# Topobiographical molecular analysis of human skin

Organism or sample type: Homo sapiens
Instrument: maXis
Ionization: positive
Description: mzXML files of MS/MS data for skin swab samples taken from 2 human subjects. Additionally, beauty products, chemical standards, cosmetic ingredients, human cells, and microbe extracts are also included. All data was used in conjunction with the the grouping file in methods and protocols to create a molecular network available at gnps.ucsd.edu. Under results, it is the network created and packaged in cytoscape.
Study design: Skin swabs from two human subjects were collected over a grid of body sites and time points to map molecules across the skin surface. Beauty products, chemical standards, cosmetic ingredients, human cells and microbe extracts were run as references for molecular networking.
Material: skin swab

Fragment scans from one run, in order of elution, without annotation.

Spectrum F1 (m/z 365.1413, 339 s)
+++, 30-100%: m/z 363.154
+, 0-10%: m/z 363.211 345.214 111.114 291.115 111.081 106.041 151.116 304.186 341.240

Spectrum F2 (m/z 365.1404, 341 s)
+++, 30-100%: m/z 209.115 243.115 363.215 97.060 203.172 105.034 115.057 246.026 301.222 340.176

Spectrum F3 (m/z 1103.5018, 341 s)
+++, 30-100%: m/z 1103.495
++, 10-30%: m/z 1099.527
+, 0-10%: m/z 1081.530 433.253 331.201 110.069 416.201 552.322 367.163 479.091

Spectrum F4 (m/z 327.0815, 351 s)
+++, 30-100%: m/z 327.077 285.277 267.268
++, 10-30%: m/z 286.281 303.289 309.146 293.207 325.243
+, 0-10%: m/z 111.116 121.106

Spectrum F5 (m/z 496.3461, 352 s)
+++, 30-100%: m/z 184.074 104.108 487.875 125.001 478.333 302.759 324.777 346.783
++, 10-30%: m/z 488.374 356.318

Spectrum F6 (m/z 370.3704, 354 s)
+++, 30-100%: m/z 370.365
+, 0-10%: m/z 232.056 333.157 149.087 161.098 201.086 125.058 251.204 276.126 287.271

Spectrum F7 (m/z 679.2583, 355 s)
+++, 30-100%: m/z 337.103 365.135
++, 10-30%: m/z 338.105 366.139
+, 0-10%: m/z 677.347 388.222 177.112 367.141 175.110 225.149

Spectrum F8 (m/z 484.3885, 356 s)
+++, 30-100%: m/z 467.356 484.382 177.111
++, 10-30%: m/z 468.367 133.085 229.216 273.239 327.199 141.109 221.141

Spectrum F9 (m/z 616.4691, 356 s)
+++, 30-100%: m/z 616.461 599.435
++, 10-30%: m/z 600.437 229.213 265.167 133.084 221.138 287.150
+, 0-10%: m/z 273.241 601.440

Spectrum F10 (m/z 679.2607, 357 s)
+++, 30-100%: m/z 337.104 365.134 338.106
++, 10-30%: m/z 366.134 163.071 133.087 265.167
+, 0-10%: m/z 339.107 381.805 677.439

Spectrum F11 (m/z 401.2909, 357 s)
+++, 30-100%: m/z 401.287
++, 10-30%: m/z 283.265
+, 0-10%: m/z 355.140 319.120 297.305 281.294 296.292 340.308 267.233 151.096

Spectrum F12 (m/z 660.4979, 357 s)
+++, 30-100%: m/z 660.488
++, 10-30%: m/z 643.458 644.465
+, 0-10%: m/z 253.210 365.134 197.010 641.442 133.085 306.907 262.161

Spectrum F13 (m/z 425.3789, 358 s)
+++, 30-100%: m/z 322.308 323.313
++, 10-30%: m/z 425.374
+, 0-10%: m/z 99.055 227.199 423.807 324.317 320.165 284.139 325.311

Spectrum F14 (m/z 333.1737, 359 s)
+++, 30-100%: m/z 149.059 253.212
++, 10-30%: m/z 105.035 119.083 331.255 254.217 150.063 319.077
+, 0-10%: m/z 290.058 185.034

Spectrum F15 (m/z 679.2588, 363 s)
+++, 30-100%: m/z 365.134 337.102
++, 10-30%: m/z 366.133
+, 0-10%: m/z 337.191 338.108 449.273 123.120 273.187 254.210 469.329

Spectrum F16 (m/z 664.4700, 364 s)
+++, 30-100%: m/z 365.135 647.430 133.088
++, 10-30%: m/z 233.192 187.155 288.185 149.137 163.080 320.234 343.152

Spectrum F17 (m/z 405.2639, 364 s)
+++, 30-100%: m/z 365.139 105.032 164.079 163.075 227.128 313.057 403.366 131.085 226.014
++, 10-30%: m/z 181.122

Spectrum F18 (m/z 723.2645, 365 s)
+++, 30-100%: m/z 381.108
++, 10-30%: m/z 382.111 383.109
+, 0-10%: m/z 721.464 720.819 708.425 309.273 132.052 244.009 379.261

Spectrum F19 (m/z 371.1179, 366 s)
+++, 30-100%: m/z 105.033 163.075
++, 10-30%: m/z 283.259 369.244 310.309 164.081 195.987 162.968 190.992 191.010

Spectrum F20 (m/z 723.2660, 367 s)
+++, 30-100%: m/z 381.109 382.113
++, 10-30%: m/z 383.109 365.139 721.463
+, 0-10%: m/z 105.032 719.393 343.149 344.686 217.107

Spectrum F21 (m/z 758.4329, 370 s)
+++, 30-100%: m/z 421.230
++, 10-30%: m/z 399.250 365.133 321.141
+, 0-10%: m/z 146.981 400.257 366.132 419.084 221.055 178.996

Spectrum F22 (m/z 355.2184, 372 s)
+++, 30-100%: m/z 107.069
++, 10-30%: m/z 275.254 108.072 254.243
+, 0-10%: m/z 227.125 240.219 141.122 89.061 113.133 169.166

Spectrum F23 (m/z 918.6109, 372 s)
+++, 30-100%: m/z 227.198 677.979 789.989 321.925 319.932
++, 10-30%: m/z 453.944 563.961 916.557 565.965 175.988

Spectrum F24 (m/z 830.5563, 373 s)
+++, 30-100%: m/z 830.547 227.200
++, 10-30%: m/z 813.528
+, 0-10%: m/z 228.204 111.041 353.228 814.524 233.173 283.262 828.570

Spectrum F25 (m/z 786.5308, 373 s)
+++, 30-100%: m/z 227.201 786.521 769.490
++, 10-30%: m/z 770.509 228.204 283.263
+, 0-10%: m/z 437.237 784.516 133.083 160.974

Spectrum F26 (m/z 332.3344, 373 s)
+++, 30-100%: m/z 332.330 149.022 91.054
++, 10-30%: m/z 149.061 205.083 105.033
+, 0-10%: m/z 150.027 206.089 150.063 323.220

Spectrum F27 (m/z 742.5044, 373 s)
+++, 30-100%: m/z 227.200 742.495
++, 10-30%: m/z 725.469 283.266 255.228 739.438 399.175 623.065 282.910 95.082

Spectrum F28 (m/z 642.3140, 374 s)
+++, 30-100%: m/z 335.124 313.141 205.084 149.022
++, 10-30%: m/z 314.145 91.053
+, 0-10%: m/z 206.090 239.071 255.230 488.688

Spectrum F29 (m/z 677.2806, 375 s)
+++, 30-100%: m/z 365.135
++, 10-30%: m/z 366.135 674.504 335.124 133.090
+, 0-10%: m/z 141.115 675.511 91.052 255.236 367.141

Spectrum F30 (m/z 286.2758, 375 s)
+++, 30-100%: m/z 284.329
++, 10-30%: m/z 268.261 286.273
+, 0-10%: m/z 149.131 247.228 269.259 111.078 224.130 116.113 131.099

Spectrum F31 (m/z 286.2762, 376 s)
+++, 30-100%: m/z 284.330 268.258
++, 10-30%: m/z 286.273 269.250
+, 0-10%: m/z 181.082 257.227 205.200 219.198 95.082 101.060

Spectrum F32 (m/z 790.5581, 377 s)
+++, 30-100%: m/z 790.552 227.200
++, 10-30%: m/z 283.261 773.530 310.194 255.231 133.086 228.198 177.109 283.176

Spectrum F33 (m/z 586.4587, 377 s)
+++, 30-100%: m/z 586.452 569.426 133.086
++, 10-30%: m/z 287.253 303.764 221.138 570.429 177.112 584.466 243.231

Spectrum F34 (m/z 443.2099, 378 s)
+++, 30-100%: m/z 363.310 195.121 443.203
++, 10-30%: m/z 177.110 364.313
+, 0-10%: m/z 141.113 271.078 124.994 397.253 135.081

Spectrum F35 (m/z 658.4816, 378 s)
+++, 30-100%: m/z 227.199 658.473 641.444
++, 10-30%: m/z 642.448 228.202 656.495 383.201 256.237 177.111
+, 0-10%: m/z 133.085

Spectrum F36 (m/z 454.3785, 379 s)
+++, 30-100%: m/z 437.346
++, 10-30%: m/z 283.175 438.350 133.084 243.230 369.163
+, 0-10%: m/z 199.200 287.257 177.107 333.142

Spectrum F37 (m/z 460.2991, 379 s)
+++, 30-100%: m/z 363.310
++, 10-30%: m/z 364.314
+, 0-10%: m/z 195.121 380.333 133.083 257.249 365.313 177.107 153.134 351.206

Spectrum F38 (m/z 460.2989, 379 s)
+++, 30-100%: m/z 363.310
++, 10-30%: m/z 364.312 195.121
+, 0-10%: m/z 177.109 380.337 457.273 133.086 365.320 458.279 369.163

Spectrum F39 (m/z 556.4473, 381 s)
+++, 30-100%: m/z 539.412 173.153 371.239 415.238 231.192 115.111
++, 10-30%: m/z 227.201 540.419 221.145 195.116

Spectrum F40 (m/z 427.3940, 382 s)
+++, 30-100%: m/z 324.325
++, 10-30%: m/z 325.326
+, 0-10%: m/z 408.345 326.330 407.338 409.302 173.122 395.290 228.181 228.932

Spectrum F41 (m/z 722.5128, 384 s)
+++, 30-100%: m/z 722.502
++, 10-30%: m/z 705.482 284.262 641.342 283.258 291.232 248.209 706.476 221.132
+, 0-10%: m/z 133.082

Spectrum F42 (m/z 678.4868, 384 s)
+++, 30-100%: m/z 678.478 661.443 365.133
++, 10-30%: m/z 133.086 662.459 283.263 366.136 119.084 265.166 379.147

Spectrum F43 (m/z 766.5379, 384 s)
+++, 30-100%: m/z 766.533
++, 10-30%: m/z 749.507
+, 0-10%: m/z 247.206 393.202 121.062 685.364 750.553 255.227 762.818 536.315

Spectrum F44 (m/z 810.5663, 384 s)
+++, 30-100%: m/z 810.554
++, 10-30%: m/z 283.262 177.112 793.535 133.085 569.318 221.132
+, 0-10%: m/z 328.205 729.405 647.643

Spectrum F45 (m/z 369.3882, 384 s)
+++, 30-100%: m/z 369.383
++, 10-30%: m/z 324.327
+, 0-10%: m/z 227.124 115.085 325.328 247.212 183.097 367.296 345.208 189.118

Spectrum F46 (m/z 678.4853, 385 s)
+++, 30-100%: m/z 678.478
++, 10-30%: m/z 365.133 661.448 177.111 133.087 283.270
+, 0-10%: m/z 337.100 365.276 662.453 247.209

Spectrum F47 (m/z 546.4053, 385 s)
+++, 30-100%: m/z 529.374 403.229 530.373 177.108 404.232 531.376 107.106 273.142 309.686 529.440

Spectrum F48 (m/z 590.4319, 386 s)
+++, 30-100%: m/z 590.424 573.400
++, 10-30%: m/z 574.404 335.255 133.084
+, 0-10%: m/z 221.133 291.227 265.161 177.114 274.212

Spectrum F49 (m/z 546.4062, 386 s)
+++, 30-100%: m/z 546.401 529.372 133.085
++, 10-30%: m/z 335.256 530.378 291.230 403.235 315.178 177.109 292.235

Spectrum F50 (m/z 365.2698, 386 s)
+++, 30-100%: m/z 363.234 296.134 357.201 243.086 177.121 109.099 305.259

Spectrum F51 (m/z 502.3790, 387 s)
+++, 30-100%: m/z 407.335 485.345 359.206
++, 10-30%: m/z 486.348 424.362 502.374 425.358 177.114 291.230
+, 0-10%: m/z 133.085

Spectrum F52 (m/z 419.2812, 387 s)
+++, 30-100%: m/z 135.041 331.219 354.212 158.925 121.099 121.042 271.105 105.067 215.111 368.265

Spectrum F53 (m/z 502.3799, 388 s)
+++, 30-100%: m/z 407.336 485.346
++, 10-30%: m/z 359.205 424.364 486.347 408.340 133.084
+, 0-10%: m/z 291.232 121.065 360.208

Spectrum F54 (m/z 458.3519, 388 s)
+++, 30-100%: m/z 441.317 315.180
++, 10-30%: m/z 133.085 209.119 442.319 316.182 247.205 458.347 291.229
+, 0-10%: m/z 221.139

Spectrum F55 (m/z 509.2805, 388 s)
+++, 30-100%: m/z 429.317 507.327
++, 10-30%: m/z 430.321
+, 0-10%: m/z 431.315 409.342 327.197 407.340 155.069 485.807 177.113

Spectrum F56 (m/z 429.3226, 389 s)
+++, 30-100%: m/z 429.318
++, 10-30%: m/z 147.115
+, 0-10%: m/z 243.156 300.270 113.942 127.108 229.125 124.082 311.291 410.320

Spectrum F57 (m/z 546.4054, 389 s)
+++, 30-100%: m/z 529.373 546.398 530.373
++, 10-30%: m/z 335.267 403.228 177.112 199.122 221.141 133.085 531.372

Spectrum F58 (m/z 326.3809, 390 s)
+++, 30-100%: m/z 285.276 183.103 186.218 303.282 228.196 265.092 109.099 139.859 121.064 169.052

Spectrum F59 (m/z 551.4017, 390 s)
+++, 30-100%: m/z 473.346 542.879
++, 10-30%: m/z 474.355 468.392 545.360 469.388 549.338 543.892
+, 0-10%: m/z 133.084 543.380

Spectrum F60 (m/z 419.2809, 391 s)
+++, 30-100%: m/z 419.276
+, 0-10%: m/z 417.301 117.092 167.054 318.697 378.321 177.108 311.245 256.001 333.263

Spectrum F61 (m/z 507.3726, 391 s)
+++, 30-100%: m/z 507.366 499.355 498.855 429.319
++, 10-30%: m/z 501.332 133.083 424.358 499.854 485.822 362.223

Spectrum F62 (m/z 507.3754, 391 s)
+++, 30-100%: m/z 498.854 499.355 501.331 501.830
++, 10-30%: m/z 499.855 133.085 177.111 429.318 414.760 500.368

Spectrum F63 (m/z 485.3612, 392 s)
+++, 30-100%: m/z 476.840 485.354 477.343 479.319
++, 10-30%: m/z 482.403 133.084 477.842 392.746 313.743
+, 0-10%: m/z 265.163

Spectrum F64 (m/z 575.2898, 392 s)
+++, 30-100%: m/z 455.336 149.057 496.420 319.217 142.937 573.408 195.059 383.238 149.095 193.086

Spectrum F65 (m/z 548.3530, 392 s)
+++, 30-100%: m/z 468.388 451.363 452.367 469.389
++, 10-30%: m/z 133.084 529.371 473.345 283.260 470.393
+, 0-10%: m/z 546.383

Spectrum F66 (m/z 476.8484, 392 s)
+++, 30-100%: m/z 474.348 384.231 133.085 475.341 468.327 395.219 384.729 257.247 313.750
++, 10-30%: m/z 243.153

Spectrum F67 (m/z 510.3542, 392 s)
+++, 30-100%: m/z 507.367 507.871 501.331 499.355 498.854 508.365 133.086 507.327 495.373
++, 10-30%: m/z 508.342

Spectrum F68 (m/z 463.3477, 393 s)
+++, 30-100%: m/z 454.828 463.342 455.328 457.307
++, 10-30%: m/z 455.830 370.736 457.808 446.310 133.084
+, 0-10%: m/z 362.219

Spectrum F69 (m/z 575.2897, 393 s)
+++, 30-100%: m/z 575.283
++, 10-30%: m/z 142.936
+, 0-10%: m/z 163.075 471.325 455.332 456.337 105.031 221.075 496.415 365.141

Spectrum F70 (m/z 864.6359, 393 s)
+++, 30-100%: m/z 864.624
+, 0-10%: m/z 847.591 301.273 177.108 283.264 862.512 848.591 393.221 117.091 309.189

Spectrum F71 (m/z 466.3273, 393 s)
+++, 30-100%: m/z 457.305 466.321 457.808 454.828 451.361 455.327 463.842
++, 10-30%: m/z 133.086 464.342 455.832

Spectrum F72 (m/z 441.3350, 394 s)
+++, 30-100%: m/z 432.816 433.316 435.293 441.329
++, 10-30%: m/z 435.794 433.821 133.086 424.303 348.721
+, 0-10%: m/z 351.199

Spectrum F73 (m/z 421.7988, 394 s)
+++, 30-100%: m/z 413.280 413.780 411.303 329.184
++, 10-30%: m/z 410.801 419.277 133.086 340.207 243.154 420.285

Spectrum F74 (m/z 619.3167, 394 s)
+++, 30-100%: m/z 619.309
++, 10-30%: m/z 499.356 283.259
+, 0-10%: m/z 239.084 411.310 539.352 142.936 500.367 515.352 303.119

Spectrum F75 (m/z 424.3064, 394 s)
+++, 30-100%: m/z 413.277 422.292 413.782 421.787
++, 10-30%: m/z 177.111 329.689 329.184 333.185 407.335 239.147

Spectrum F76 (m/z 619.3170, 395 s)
+++, 30-100%: m/z 619.308
++, 10-30%: m/z 499.358
+, 0-10%: m/z 283.262 239.084 500.362 133.083 287.141 265.098 515.352 501.367

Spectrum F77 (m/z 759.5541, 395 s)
+++, 30-100%: m/z 759.546 133.085 301.271 257.245 309.193 177.110 283.263
++, 10-30%: m/z 221.138 441.265 397.246

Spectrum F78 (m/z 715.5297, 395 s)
+++, 30-100%: m/z 715.522 301.272 177.111
++, 10-30%: m/z 133.085 257.246 309.191 221.137 283.264 175.097 157.124

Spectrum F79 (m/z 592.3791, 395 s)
+++, 30-100%: m/z 512.414 495.387 513.419
++, 10-30%: m/z 517.370 177.110 590.425 283.266 199.120 573.405 283.168

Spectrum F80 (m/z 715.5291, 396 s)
+++, 30-100%: m/z 715.519 133.085 177.111 257.245 301.273
++, 10-30%: m/z 221.137 547.334 283.262 117.088 265.167

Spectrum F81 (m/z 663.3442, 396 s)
+++, 30-100%: m/z 663.334
++, 10-30%: m/z 543.384 544.389
+, 0-10%: m/z 283.259 287.139 309.129 195.054 133.084 239.085 563.400

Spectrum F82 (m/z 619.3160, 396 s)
+++, 30-100%: m/z 619.310 539.411
++, 10-30%: m/z 133.084 177.109 499.355 616.489 283.259 371.226 540.415 265.104

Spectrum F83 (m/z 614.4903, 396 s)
+++, 30-100%: m/z 614.482 597.452
++, 10-30%: m/z 221.137 173.153 598.456 231.194 255.234
+, 0-10%: m/z 233.178 115.112 525.299

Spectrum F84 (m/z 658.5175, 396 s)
+++, 30-100%: m/z 561.397 658.509
++, 10-30%: m/z 562.397 641.481 283.263
+, 0-10%: m/z 543.383 284.261 642.490 656.054 563.402

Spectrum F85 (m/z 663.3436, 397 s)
+++, 30-100%: m/z 663.337
++, 10-30%: m/z 543.388 583.444 283.263
+, 0-10%: m/z 239.086 142.938 284.268 544.392 660.514 177.111

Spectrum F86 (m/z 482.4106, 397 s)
+++, 30-100%: m/z 465.378 466.379 177.111
++, 10-30%: m/z 482.406 283.174 133.086 109.099 165.087 271.260 301.222

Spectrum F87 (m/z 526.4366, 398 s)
+++, 30-100%: m/z 509.403 133.084 510.411
++, 10-30%: m/z 327.200 147.065 227.124 125.098 265.160 271.264 283.265

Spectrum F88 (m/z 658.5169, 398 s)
+++, 30-100%: m/z 658.510 561.397
++, 10-30%: m/z 641.481 283.260 562.399
+, 0-10%: m/z 459.284 543.381 583.442 642.485 265.168

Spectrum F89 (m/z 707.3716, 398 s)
+++, 30-100%: m/z 707.363 587.413
+, 0-10%: m/z 588.413 283.261 627.462 606.421 365.136 133.086 543.388 605.418

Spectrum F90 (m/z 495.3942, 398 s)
+++, 30-100%: m/z 133.084 177.111 495.388 327.201 257.247
++, 10-30%: m/z 213.221 328.201 166.090 301.272 135.095

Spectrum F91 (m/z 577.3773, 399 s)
+++, 30-100%: m/z 575.410 577.369 283.264
++, 10-30%: m/z 133.085 163.078 284.268 561.362 360.194
+, 0-10%: m/z 261.122 453.339

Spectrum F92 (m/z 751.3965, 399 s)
+++, 30-100%: m/z 751.388 631.439
++, 10-30%: m/z 671.493 283.262 650.452
+, 0-10%: m/z 747.571 632.442 587.415 672.490 283.178

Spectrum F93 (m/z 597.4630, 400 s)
+++, 30-100%: m/z 583.439 173.152 283.262 133.085
++, 10-30%: m/z 177.111 221.137 415.249 284.261 115.110 481.259

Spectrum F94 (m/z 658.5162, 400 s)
+++, 30-100%: m/z 658.509
++, 10-30%: m/z 641.482 133.086 177.111 283.260
+, 0-10%: m/z 284.263 272.268 146.094 656.494 256.231

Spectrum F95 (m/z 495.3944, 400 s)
+++, 30-100%: m/z 133.085 177.112 327.199 495.387 257.246 451.362
++, 10-30%: m/z 213.218 221.137 301.273 265.164

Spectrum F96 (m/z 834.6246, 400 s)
+++, 30-100%: m/z 834.615 737.499
++, 10-30%: m/z 738.504 283.262
+, 0-10%: m/z 830.021 133.086 481.261 733.548 827.027 829.523

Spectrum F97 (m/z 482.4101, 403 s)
+++, 30-100%: m/z 465.378 466.380 283.174
++, 10-30%: m/z 177.110 133.086 221.137 284.174 195.125 421.349
+, 0-10%: m/z 467.385

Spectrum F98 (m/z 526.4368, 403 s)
+++, 30-100%: m/z 509.403 526.431 327.199 510.407
++, 10-30%: m/z 177.108 133.087 328.206 271.261 315.288
+, 0-10%: m/z 511.406

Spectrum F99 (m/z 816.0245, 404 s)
+++, 30-100%: m/z 283.262 814.035 813.536 284.264
++, 10-30%: m/z 133.085 814.187
+, 0-10%: m/z 525.300 287.145 526.281 239.154

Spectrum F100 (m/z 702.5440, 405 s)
+++, 30-100%: m/z 283.262 685.511
++, 10-30%: m/z 133.085 177.111 697.429 686.517 503.298 697.947 687.512 694.960

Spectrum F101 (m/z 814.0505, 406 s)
+++, 30-100%: m/z 283.262 814.040
++, 10-30%: m/z 133.086 284.265
+, 0-10%: m/z 177.109 375.206 131.071 805.026 437.238 525.292

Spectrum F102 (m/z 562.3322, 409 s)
+++, 30-100%: m/z 365.198 283.261 133.084 284.266
++, 10-30%: m/z 147.049 177.113 189.095 235.098 366.198 243.118

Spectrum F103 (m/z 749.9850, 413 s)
+++, 30-100%: m/z 283.261 747.498 748.000
++, 10-30%: m/z 284.265 133.085 739.484
+, 0-10%: m/z 177.110 738.987 740.000 741.967

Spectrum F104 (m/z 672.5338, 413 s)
+++, 30-100%: m/z 672.524 283.261
++, 10-30%: m/z 173.152 655.493 231.192 133.084 656.500 175.130 115.110 309.276

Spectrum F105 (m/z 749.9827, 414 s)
+++, 30-100%: m/z 283.262 749.972 747.498 747.998
++, 10-30%: m/z 284.264 133.085
+, 0-10%: m/z 739.489 738.983 177.111 741.463

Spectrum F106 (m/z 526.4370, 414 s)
+++, 30-100%: m/z 509.404 526.429 327.200 510.405
++, 10-30%: m/z 133.084 283.173 271.259 177.111 328.202 221.138

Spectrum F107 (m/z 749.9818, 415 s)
+++, 30-100%: m/z 283.262 749.975 747.494 747.998
++, 10-30%: m/z 284.265 746.564 133.085
+, 0-10%: m/z 747.554 739.482 741.455

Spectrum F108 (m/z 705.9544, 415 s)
+++, 30-100%: m/z 283.262 705.947
++, 10-30%: m/z 703.476 703.971 703.535 284.263 133.085 697.934
+, 0-10%: m/z 695.458 702.531

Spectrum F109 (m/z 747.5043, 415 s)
+++, 30-100%: m/z 283.262 747.498
++, 10-30%: m/z 284.262 133.085
+, 0-10%: m/z 738.988 741.463 311.295 177.110 393.204 739.990

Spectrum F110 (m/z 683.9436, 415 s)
+++, 30-100%: m/z 283.263 683.937 681.456
++, 10-30%: m/z 681.962 284.265 672.943 673.441 133.084
+, 0-10%: m/z 255.229 673.948

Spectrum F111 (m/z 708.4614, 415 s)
+++, 30-100%: m/z 283.261 705.947 706.445 706.950
++, 10-30%: m/z 697.438 284.266 705.421 133.085
+, 0-10%: m/z 365.138 437.247

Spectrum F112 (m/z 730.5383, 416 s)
+++, 30-100%: m/z 283.261 730.530 255.231
++, 10-30%: m/z 728.469 719.446 727.959 284.266 177.111 719.947 727.430

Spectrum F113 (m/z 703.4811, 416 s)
+++, 30-100%: m/z 283.261
++, 10-30%: m/z 133.084 284.263 697.432 695.461
+, 0-10%: m/z 694.958 177.111 239.233 697.944 437.239

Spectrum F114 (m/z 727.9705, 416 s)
+++, 30-100%: m/z 283.261 727.962 725.484 255.231
++, 10-30%: m/z 725.984 284.264 133.085
+, 0-10%: m/z 719.449 717.997 716.974

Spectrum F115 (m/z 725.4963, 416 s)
+++, 30-100%: m/z 283.262
++, 10-30%: m/z 255.228 284.266 716.967 717.473 723.466
+, 0-10%: m/z 133.085 717.965 177.114 375.200

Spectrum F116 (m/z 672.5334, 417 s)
+++, 30-100%: m/z 672.525 173.154
++, 10-30%: m/z 283.262 231.194 655.497 255.229
+, 0-10%: m/z 115.110 656.496 311.294 232.195

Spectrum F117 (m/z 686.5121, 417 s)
+++, 30-100%: m/z 283.261 255.229 686.504
++, 10-30%: m/z 683.928 675.920 684.437 256.233 284.263 133.085 175.097

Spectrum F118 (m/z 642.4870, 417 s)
+++, 30-100%: m/z 255.231 283.261
++, 10-30%: m/z 256.235 133.085 631.393 284.265 625.450 309.274 631.895
+, 0-10%: m/z 221.138
